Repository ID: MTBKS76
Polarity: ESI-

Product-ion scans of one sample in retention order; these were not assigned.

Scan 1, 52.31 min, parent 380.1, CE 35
242.7 (3), 265.0 (49), 266.0 (4), 302.1 (100), 303.1 (14), 306.0 (2), 310.8 (4), 320.9 (2), 322.8 (2), 334.7 (3), 336.0 (2), 336.8 (1), 346.0 (5), 360.9 (1)

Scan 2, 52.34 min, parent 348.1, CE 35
207.0 (100), 208.0 (4), 279.0 (6), 281.0 (2), 290.9 (38), 304.1 (96), 305.0 (6), 320.9 (1)

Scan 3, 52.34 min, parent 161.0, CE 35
73.0 (4), 88.7 (2), 96.5 (2), 100.9 (2), 116.1 (5), 117.0 (3), 125.0 (53), 126.0 (13), 130.9 (6), 133.1 (5), 142.9 (2), 160.9 (100)

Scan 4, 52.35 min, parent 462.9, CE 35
160.8 (4), 162.9 (2), 219.0 (4), 220.9 (6), 286.9 (2), 394.1 (1), 394.9 (5), 402.9 (4), 404.1 (18), 404.8 (100), 405.8 (14), 415.6 (4), 417.3 (3), 418.6 (2), 445.0 (2), 447.3 (2)

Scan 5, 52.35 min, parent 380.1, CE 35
242.8 (4), 265.0 (38), 266.0 (5), 302.1 (100), 303.2 (14), 306.0 (3), 310.7 (5), 311.6 (1), 321.0 (1), 323.0 (2), 332.9 (2), 334.8 (1), 335.9 (2), 336.9 (1), 345.9 (4), 361.1 (3)

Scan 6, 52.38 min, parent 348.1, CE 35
207.0 (92), 208.1 (5), 278.9 (6), 281.0 (2), 290.9 (39), 304.0 (100), 305.0 (7)

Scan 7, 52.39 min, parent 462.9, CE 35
161.0 (2), 162.9 (2), 218.8 (4), 220.1 (1), 220.9 (5), 393.8 (2), 394.9 (5), 395.9 (1), 402.9 (3), 403.9 (13), 404.8 (100), 405.8 (16), 415.8 (4), 417.0 (3), 418.0 (2), 418.7 (1), 445.5 (2)

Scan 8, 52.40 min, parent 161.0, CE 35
72.8 (4), 92.8 (3), 96.8 (4), 113.0 (4), 115.9 (7), 116.9 (2), 125.0 (72), 126.0 (12), 127.0 (6), 133.1 (8), 143.0 (5), 160.9 (100)

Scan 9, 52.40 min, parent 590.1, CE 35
207.0 (70), 208.0 (9), 279.1 (4), 304.0 (69), 305.0 (7), 347.2 (4), 348.0 (4), 348.8 (5), 366.9 (5), 369.8 (12), 370.9 (5), 448.9 (81), 450.0 (16), 452.2 (10), 452.8 (10), 454.0 (4), 462.8 (15), 465.0 (6), 496.9 (7), 499.0 (4), 504.8 (4), 520.4 (29), 521.5 (12), 522.9 (100), 524.3 (6), 531.2 (7), 531.9 (58), 532.8 (13), 542.6 (17), 543.4 (7), 544.2 (12), 545.0 (8), 545.9 (8), 570.9 (10), 572.0 (5), 572.8 (5)

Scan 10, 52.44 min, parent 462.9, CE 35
160.9 (3), 162.9 (3), 219.0 (5), 220.0 (1), 221.0 (5), 371.9 (1), 394.7 (5), 402.8 (3), 403.8 (13), 404.8 (100), 405.8 (18), 415.9 (4), 417.0 (3), 418.0 (3), 418.8 (1), 419.9 (1), 443.7 (1), 445.3 (1)

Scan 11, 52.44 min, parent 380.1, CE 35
158.1 (1), 242.8 (4), 265.0 (40), 266.0 (5), 302.0 (100), 303.1 (21), 306.1 (2), 310.7 (2), 311.9 (1), 321.0 (3), 323.1 (1), 333.0 (2), 334.8 (2), 336.0 (3), 343.1 (1), 346.0 (5), 347.0 (1), 361.1 (1)

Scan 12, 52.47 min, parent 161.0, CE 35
71.0 (2), 101.1 (3), 102.8 (2), 113.8 (2), 114.7 (4), 117.0 (6), 118.1 (3), 124.9 (65), 126.7 (3), 133.1 (2), 143.1 (2), 144.5 (4), 160.9 (100)
